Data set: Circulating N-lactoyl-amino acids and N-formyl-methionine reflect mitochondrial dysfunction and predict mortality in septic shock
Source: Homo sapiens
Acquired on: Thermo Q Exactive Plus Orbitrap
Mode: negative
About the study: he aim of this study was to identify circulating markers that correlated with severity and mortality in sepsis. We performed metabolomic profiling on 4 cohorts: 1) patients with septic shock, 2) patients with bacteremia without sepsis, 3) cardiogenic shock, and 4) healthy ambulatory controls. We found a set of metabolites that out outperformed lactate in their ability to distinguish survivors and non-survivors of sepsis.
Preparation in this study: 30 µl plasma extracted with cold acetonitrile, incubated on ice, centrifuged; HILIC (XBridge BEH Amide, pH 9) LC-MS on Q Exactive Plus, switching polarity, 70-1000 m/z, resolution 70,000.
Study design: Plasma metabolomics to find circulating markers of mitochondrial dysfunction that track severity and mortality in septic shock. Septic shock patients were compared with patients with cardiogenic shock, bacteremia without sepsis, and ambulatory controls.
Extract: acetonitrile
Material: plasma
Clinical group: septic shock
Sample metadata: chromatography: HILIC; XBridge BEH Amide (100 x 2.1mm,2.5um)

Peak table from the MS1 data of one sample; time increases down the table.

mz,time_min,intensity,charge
305.200,5.88,4.1e5,-
850.023,5.88,4.0e5,-
222.907,5.88,3.8e5,-
304.843,5.88,3.5e5,-
413.053,5.90,1.3e6,-
331.050,5.90,1.1e6,-
141.006,5.90,8.6e5,-
495.056,5.90,8.6e5,-
128.035,5.90,8.5e5,-
801.087,5.90,7.3e5,-
140.996,5.90,6.7e5,-
210.050,5.90,5.9e5,-
661.041,5.90,5.0e5,-
577.059,5.90,4.6e5,-
743.045,5.90,3.9e5,-
141.935,5.90,3.0e5,-
140.108,5.90,2.6e5,-
96.009,5.90,2.1e5,-
659.063,5.90,2.1e5,-
228.063,5.90,2.0e5,-
798.045,5.92,7.3e5,1
141.002,5.92,6.2e5,-
236.065,5.94,1.1e6,-
141.030,5.94,1.0e6,-
340.051,5.94,1.8e5,-
222.999,5.94,1.6e5,-
141.033,5.96,3.7e5,-
962.050,5.96,2.4e5,-
275.097,5.96,1.8e5,-
845.967,5.96,1.7e5,-
268.042,5.98,1.2e6,-
350.045,5.98,1.2e6,-
517.061,5.98,1.1e6,-
432.048,5.98,8.0e5,-
514.051,5.98,5.6e5,-
599.065,5.98,4.4e5,-
144.025,5.98,4.2e5,-
596.054,5.98,3.9e5,-
920.045,5.98,3.5e5,-
681.068,5.98,3.4e5,-
97.027,5.98,3.3e5,-
318.069,5.98,3.2e5,-
262.104,5.98,3.1e5,-
208.020,5.98,2.7e5,-
258.047,5.98,1.9e5,-
290.024,5.98,1.7e5,-
295.052,6.00,7.8e5,-
377.055,6.00,6.1e5,-
459.058,6.00,4.1e5,-
211.030,6.00,3.8e5,-
880.047,6.00,3.7e5,-
113.036,6.00,3.1e5,-
95.025,6.00,1.5e5,-
172.033,6.02,2.1e5,-
215.067,6.04,9.7e5,-
357.042,6.04,6.2e5,-
100.010,6.04,4.0e5,-
521.048,6.04,2.9e5,-
90.019,6.04,1.1e5,-
439.044,6.06,3.9e5,-
71.014,6.06,1.9e5,-
114.020,6.07,2.0e5,-
126.006,6.07,2.0e5,-
250.031,6.09,1.2e6,-
338.095,6.09,1.1e6,-
168.028,6.09,1.0e6,-
228.049,6.09,7.3e5,-
332.034,6.09,5.2e5,-
414.037,6.09,3.8e5,-
81.991,6.09,3.8e5,-
332.084,6.09,3.2e5,-
496.041,6.09,3.1e5,-
414.087,6.09,3.1e5,-
185.076,6.09,2.4e5,-
118.041,6.09,1.9e5,-
179.038,6.11,7.1e5,-
141.041,6.11,6.5e5,-
420.098,6.11,6.5e5,-
239.077,6.11,4.0e5,-
353.149,6.11,1.5e5,-
676.993,6.13,2.8e5,-
774.942,6.13,2.6e5,-
108.007,6.13,2.4e5,-
87.045,6.13,2.1e5,-
328.000,6.13,1.2e5,-
450.980,6.15,8.9e5,-
70.340,6.15,6.6e5,-
647.972,6.15,4.9e5,-
688.974,6.15,3.8e5,-
390.034,6.15,3.5e5,-
97.027,6.15,3.3e5,-
140.108,6.15,2.2e5,-
141.935,6.15,2.1e5,-
373.010,6.17,1.3e6,-
668.977,6.17,1.1e6,2
142.996,6.17,1.1e6,-
428.022,6.17,1.0e6,1
614.986,6.17,9.6e5,-
532.983,6.17,8.6e5,-
721.959,6.17,4.9e5,-
594.990,6.17,4.7e5,-
729.975,6.17,4.3e5,-
768.020,6.17,3.3e5,-
628.477,6.17,3.2e5,-
79.451,6.17,3.2e5,-
576.998,6.17,3.1e5,-
659.002,6.17,3.0e5,-
802.954,6.17,2.5e5,-
751.983,6.17,2.5e5,-
966.958,6.17,2.2e5,-
681.459,6.17,1.9e5,-
741.956,6.17,1.5e5,-
82.003,6.19,1.1e6,-
779.999,6.19,1.0e6,-
696.989,6.19,1.0e6,-
961.047,6.19,8.3e5,1
533.991,6.19,6.3e5,-
710.480,6.19,4.7e5,-
545.973,6.19,4.5e5,-
920.046,6.19,4.3e5,-
76.257,6.19,4.3e5,-
635.991,6.19,4.0e5,-
96.759,6.19,2.8e5,-
140.009,6.19,2.5e5,-
701.023,6.19,1.7e5,-
691.194,6.19,1.6e5,-
371.014,6.19,1.4e5,-
595.493,6.19,1.4e5,-
141.075,6.21,9.4e5,-
762.961,6.21,8.8e5,-
553.988,6.21,5.4e5,-
616.497,6.21,4.6e5,-
308.031,6.21,4.3e5,-
739.501,6.21,4.1e5,-
645.016,6.21,3.9e5,-
850.023,6.21,3.5e5,2
833.485,6.21,3.0e5,-
128.005,6.21,2.9e5,-
756.039,6.21,2.6e5,-
386.771,6.21,2.5e5,-
387.278,6.21,2.3e5,-
73.002,6.21,2.2e5,-
512.986,6.21,2.1e5,-
673.028,6.21,1.9e5,-
938.948,6.21,1.6e5,-
950.928,6.21,1.4e5,-
750.980,6.23,1.2e6,-
627.976,6.23,1.2e6,-
141.028,6.23,1.1e6,-
985.009,6.23,9.1e5,1
844.963,6.23,9.0e5,-
791.982,6.23,8.9e5,-
70.340,6.23,7.3e5,-
838.043,6.23,6.0e5,-
778.992,6.23,6.0e5,-
468.995,6.23,5.7e5,-
698.499,6.23,5.5e5,-
809.022,6.23,5.5e5,-
873.984,6.23,5.3e5,-
657.498,6.23,4.6e5,-
751.482,6.23,4.5e5,-
803.962,6.23,4.5e5,-
891.025,6.23,4.4e5,-
860.995,6.23,4.2e5,1
944.005,6.23,4.0e5,-
639.957,6.23,3.9e5,-
223.130,6.23,3.6e5,-
587.476,6.23,3.4e5,-
884.956,6.23,3.4e5,-
897.509,6.23,2.5e5,-
150.056,6.23,2.4e5,-
554.041,6.23,2.3e5,-
770.977,6.23,2.2e5,-
815.943,6.23,2.0e5,-
565.969,6.23,1.9e5,-
700.955,6.23,1.7e5,-
292.011,6.23,1.5e5,-
586.974,6.25,1.2e6,-
680.957,6.25,8.3e5,-
553.013,6.25,4.0e5,-
183.014,6.25,2.9e5,-
140.897,6.25,2.0e5,-
504.971,6.25,1.8e5,-
215.010,6.25,1.6e5,-
413.170,6.27,1.1e6,-
483.133,6.27,1.0e6,-
368.977,6.27,6.2e5,-
423.112,6.27,5.7e5,-
598.955,6.27,3.6e5,-
262.104,6.28,1.1e6,-
113.024,6.28,8.2e5,-
359.120,6.28,7.5e5,-
125.024,6.28,6.8e5,-
261.059,6.28,5.3e5,-
164.978,6.28,3.6e5,-
99.009,6.28,3.4e5,-
113.036,6.28,2.5e5,-
98.025,6.28,1.9e5,-
84.991,6.28,1.0e5,-
101.025,6.30,1.2e6,-
581.044,6.30,8.1e5,-
143.035,6.30,6.0e5,-
97.030,6.30,4.9e5,-
221.067,6.30,4.8e5,-
177.040,6.30,3.7e5,-
71.014,6.30,3.2e5,-
158.939,6.30,1.9e5,-
583.043,6.30,1.8e5,-
293.176,6.30,1.6e5,-
268.086,6.30,1.5e5,-
357.029,6.30,7.5e4,-
171.077,6.30,6.3e4,-
147.030,6.32,1.2e6,-
146.046,6.32,1.0e6,-
671.077,6.32,9.5e5,-
166.015,6.32,6.6e5,-
129.019,6.32,5.6e5,-
132.030,6.32,5.3e5,-
261.073,6.32,5.1e5,-
157.523,6.32,3.7e5,-
395.056,6.32,3.4e5,-
310.054,6.32,3.1e5,-
351.009,6.32,2.9e5,-
137.037,6.32,2.7e5,-
431.023,6.32,2.6e5,-
457.031,6.32,2.6e5,-
190.036,6.32,2.5e5,-
539.033,6.32,2.4e5,-
115.004,6.32,2.4e5,-
117.016,6.32,2.1e5,-
78.265,6.32,2.0e5,-
203.067,6.32,2.0e5,-
163.025,6.32,1.9e5,-
247.094,6.32,1.8e5,-
355.088,6.32,1.8e5,-
121.044,6.32,1.5e5,-
174.041,6.32,1.5e5,-
201.025,6.32,1.5e5,-
307.115,6.32,1.5e5,-
134.018,6.32,1.4e5,-
283.029,6.32,1.2e5,-
86.025,6.32,1.2e5,-
175.072,6.32,1.2e5,-
236.078,6.32,1.0e5,-
605.005,6.32,1.0e5,-
138.037,6.32,8.5e4,-
91.030,6.34,2.1e5,-
80.012,6.34,1.3e5,-
112.040,6.34,8.3e4,-
174.012,6.34,7.3e4,-
343.125,6.34,7.1e4,-
445.092,6.36,9.0e5,1
467.074,6.36,3.1e5,1
96.009,6.36,1.5e5,-
176.984,6.36,7.3e4,-
204.971,6.38,7.2e5,-
396.115,6.38,6.3e5,-
112.937,6.38,6.2e5,-
182.989,6.38,1.2e5,-
92.026,6.38,7.4e4,-
165.005,6.38,5.3e4,-
100.986,6.40,8.6e5,-
286.974,6.40,4.7e5,1
352.946,6.40,2.5e5,-
434.948,6.40,2.2e5,-
144.976,6.40,1.7e5,-
516.952,6.40,1.5e5,-
103.004,6.40,1.1e5,-
105.047,6.40,5.4e4,-
225.049,6.40,5.2e4,-
233.078,6.42,8.3e5,1
255.060,6.42,2.8e5,-
270.943,6.42,2.4e5,-
255.047,6.42,1.8e5,-
118.041,6.42,1.5e5,-
248.973,6.42,1.2e5,-
392.938,6.42,1.2e5,-
277.042,6.42,1.2e5,-
474.941,6.42,9.7e4,-
532.983,6.42,9.7e4,-
162.960,6.42,9.5e4,-
310.935,6.42,9.4e4,-
540.913,6.42,7.1e4,-
622.916,6.42,5.9e4,-
359.045,6.42,5.7e4,-
228.932,6.42,5.4e4,-
122.968,6.42,5.3e4,-
171.041,6.44,6.9e5,-
215.067,6.44,5.3e5,1
325.114,6.44,2.7e5,-
211.034,6.44,2.1e5,-
189.052,6.44,1.4e5,-
285.989,6.44,1.4e5,-
178.072,6.44,1.3e5,-
260.089,6.44,1.3e5,-
244.094,6.44,1.1e5,-
188.939,6.44,1.1e5,-
508.219,6.44,8.1e4,-
123.902,6.44,8.1e4,-
673.231,6.44,7.9e4,-
123.048,6.44,6.7e4,-
556.944,6.44,6.0e4,-
288.998,6.44,5.6e4,-
353.149,6.46,7.3e5,-
185.076,6.46,4.7e5,-
105.038,6.46,2.7e5,-
413.171,6.46,2.6e5,-
416.145,6.46,2.3e5,-
229.093,6.46,2.3e5,-
389.126,6.46,1.2e5,-
435.152,6.46,1.1e5,-
335.139,6.46,1.1e5,-
352.146,6.46,1.0e5,-
257.126,6.46,8.7e4,-
82.003,6.46,8.2e4,-
264.109,6.46,7.1e4,-
458.910,6.46,6.4e4,-
149.055,6.46,6.2e4,-
376.907,6.46,5.3e4,-
357.104,6.48,1.2e5,-
598.955,6.48,8.0e4,-
87.020,6.48,5.6e4,-
92.035,6.50,8.4e5,-
172.958,6.50,6.0e5,-
344.006,6.50,4.1e5,-
296.086,6.50,9.6e4,-
318.020,6.50,8.7e4,-
365.988,6.50,8.3e4,-
274.105,6.52,6.1e5,1
250.093,6.52,5.1e4,-
200.945,6.54,8.9e5,-
296.038,6.54,8.9e5,1
98.956,6.54,8.4e5,-
216.909,6.54,4.4e5,-
178.963,6.54,3.6e5,-
632.205,6.54,3.1e5,1
282.948,6.54,2.8e5,-
260.873,6.54,2.7e5,-
236.078,6.54,2.2e5,-
238.892,6.54,2.1e5,-
321.131,6.54,1.8e5,-
97.960,6.54,1.6e5,-
98.965,6.54,1.4e5,-
203.056,6.54,1.2e5,-
411.021,6.54,9.9e4,-
306.910,6.54,9.6e4,-
388.913,6.54,7.3e4,-
424.880,6.54,7.0e4,-
364.951,6.54,6.9e4,-
433.002,6.54,6.4e4,-
120.938,6.54,6.3e4,-
581.261,6.54,6.0e4,-
79.957,6.54,5.6e4,-
454.984,6.54,5.5e4,-
227.104,6.56,1.2e6,1
116.929,6.56,7.1e5,-
194.906,6.56,3.7e5,-
240.938,6.56,1.9e5,-
342.877,6.56,1.6e5,-
322.941,6.56,1.4e5,-
143.915,6.56,8.3e4,-
117.929,6.56,8.1e4,-
240.871,6.56,6.9e4,-
229.083,6.56,6.5e4,-
382.869,6.56,6.4e4,-
307.115,6.59,3.6e5,1
259.094,6.59,1.5e5,-
404.944,6.59,7.3e4,-
189.041,6.59,6.6e4,-
106.041,6.59,6.1e4,-
308.099,6.59,5.3e4,-
210.972,6.59,5.0e4,-
147.041,6.61,3.5e5,-
300.120,6.61,1.4e5,-
355.089,6.61,1.3e5,-
167.021,6.61,9.3e4,-
220.945,6.61,6.9e4,-
262.955,6.61,6.1e4,-
91.030,6.63,2.3e5,-
201.052,6.63,1.1e5,-
98.949,6.63,8.3e4,-
219.062,6.63,6.3e4,-
85.030,6.65,1.2e6,-
88.988,6.65,1.0e6,-
289.068,6.65,8.6e5,-
166.015,6.65,2.8e5,-
157.014,6.65,2.0e5,-
238.093,6.65,5.5e4,-
89.025,6.67,1.2e6,-
112.937,6.67,3.6e5,-
219.051,6.67,2.2e5,-
130.087,6.67,7.7e4,-
913.211,6.69,9.5e5,1
347.003,6.69,8.0e5,-
643.103,6.69,7.2e5,1
348.999,6.69,2.9e5,-
935.192,6.69,2.3e5,-
272.071,6.69,2.1e5,-
236.023,6.69,1.7e5,-
123.545,6.69,1.5e5,-
